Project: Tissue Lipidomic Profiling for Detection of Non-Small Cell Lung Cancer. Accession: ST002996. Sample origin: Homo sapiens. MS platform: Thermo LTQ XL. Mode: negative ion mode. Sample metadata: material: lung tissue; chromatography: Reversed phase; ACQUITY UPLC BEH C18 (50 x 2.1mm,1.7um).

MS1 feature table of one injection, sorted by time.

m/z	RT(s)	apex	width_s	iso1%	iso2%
862.6563	834	8.4e5	11	44	32
786.6252	834	6.0e5	7	50	-
698.6313	836	1.3e6	10	49	12
112.9842	837	5.9e6	13	-	-
826.6347	837	8.7e5	14	49	15
766.6189	837	6.5e5	9	43	15
771.6394	838	6.3e5	11	65	15
800.6183	839	1.5e6	9	46	16
850.6333	839	1.4e6	8	55	-
856.6896	842	1.0e7	8	56	17
872.6403	842	6.8e6	11	52	15
924.6752	842	9.0e5	8	61	17
694.6358	843	8.9e6	11	45	12
664.6259	843	5.2e6	8	47	10
684.6088	843	6.3e5	8	-	-
861.7069	845	1.0e7	9	51	15
763.6271	845	1.1e6	10	22	-
668.6209	846	2.8e6	7	47	12
736.6073	846	7.7e5	8	60	11
774.6243	846	6.8e5	13	52	-
706.6366	847	3.1e6	12	50	-
112.9842	848	6.7e6	13	-	-
873.7084	848	3.2e6	9	53	19
712.6484	848	1.8e6	9	48	12
886.7003	848	9.6e5	9	52	-
780.6339	848	7.9e5	10	54	16
680.6212	849	1.8e7	8	48	12
748.6081	849	4.3e6	9	49	-
697.6113	849	1.8e6	9	43	10
670.5922	849	1.6e6	9	47	32
710.6332	852	1.7e6	8	-	-
858.7080	852	1.1e6	7	-	-
778.6185	852	7.5e5	9	48	-
810.6392	852	6.5e5	9	58	-
870.7052	855	6.0e5	8	58	-
112.9843	857	9.0e6	12	-	-
652.6260	857	7.6e5	9	46	10
678.6417	858	8.1e6	9	48	11
890.6866	858	9.8e5	9	56	17
746.6288	858	8.2e5	8	50	-
916.7029	858	7.5e5	12	50	17
875.7256	858	7.0e5	10	52	14
682.6362	859	3.2e6	9	43	10
750.6235	859	1.3e6	8	41	14
720.6524	861	1.6e6	10	54	16
788.6401	861	6.0e5	10	46	-
887.7244	862	1.0e6	10	57	21
694.6374	864	4.8e7	8	48	-
762.6241	864	1.1e7	12	48	-
684.6080	864	6.0e6	8	47	33
711.6269	864	5.3e6	10	46	10
776.5433	864	1.9e6	11	45	9
648.6293	864	7.3e5	7	49	-
828.6499	866	1.8e6	9	63	17
174.9552	866	7.4e5	73	-	-
112.9843	868	1.0e7	5	-	-
696.6520	872	7.4e6	8	46	12
713.6425	872	1.3e6	7	46	15
686.6256	872	1.0e6	6	45	39
764.6391	874	3.9e6	9	50	13
778.5584	874	6.6e5	8	40	-
708.6523	876	2.6e6	8	50	-
776.6397	876	1.4e6	7	49	-
112.9843	883	1.2e7	14	3	1
680.6572	883	1.2e6	8	51	12
158.9745	886	7.6e5	44	-	-
455.1023	888	4.3e6	31	16	-
248.9603	888	7.4e5	28	-	-
112.9843	889	1.2e7	13	-	-
295.0648	889	4.9e6	33	10	-
722.6681	889	9.8e5	7	50	-
790.6553	889	6.1e5	7	47	13
170.8324	896	6.4e5	13	-	-
404.1049	897	4.8e6	34	14	4
371.1368	897	4.8e6	53	14	3
370.1405	897	1.3e6	52	-	-
377.0860	898	7.3e6	39	14	31
126.9038	898	4.4e6	43	-	-
217.0481	898	2.3e6	37	6	31
469.0215	899	2.1e6	23	15	-
191.0191	903	8.1e5	46	8	-
126.9038	941	4.6e6	15	-	-
173.0083	941	8.9e5	55	10	-
279.0893	942	5.9e5	34	-	-
531.1740	944	1.4e6	21	22	7
197.8073	951	6.3e5	29	-	-
371.1368	963	8.9e6	36	14	-
370.1405	963	2.4e6	35	-	-
170.8323	963	1.5e6	46	5	52
168.8353	963	9.7e5	42	-	-
112.9843	964	1.4e7	34	-	-
112.9843	979	1.3e7	8	-	-
115.9194	996	7.4e5	12	-	-
112.9843	997	1.3e7	3	-	-
115.9194	1006	8.9e5	26	-	-
112.9843	1007	1.4e7	16	-	-
112.9843	1022	1.3e7	9	-	-
112.9843	1028	1.4e7	8	-	-
115.9194	1036	7.7e5	6	-	-
112.9843	1039	1.4e7	14	-	-
115.9194	1041	8.3e5	7	-	-
115.9194	1049	8.4e5	8	-	-
112.9843	1057	1.4e7	20	-	-
115.9194	1061	8.3e5	8	-	-
115.9194	1069	8.2e5	10	-	-
115.9194	1075	8.2e5	6	-	-
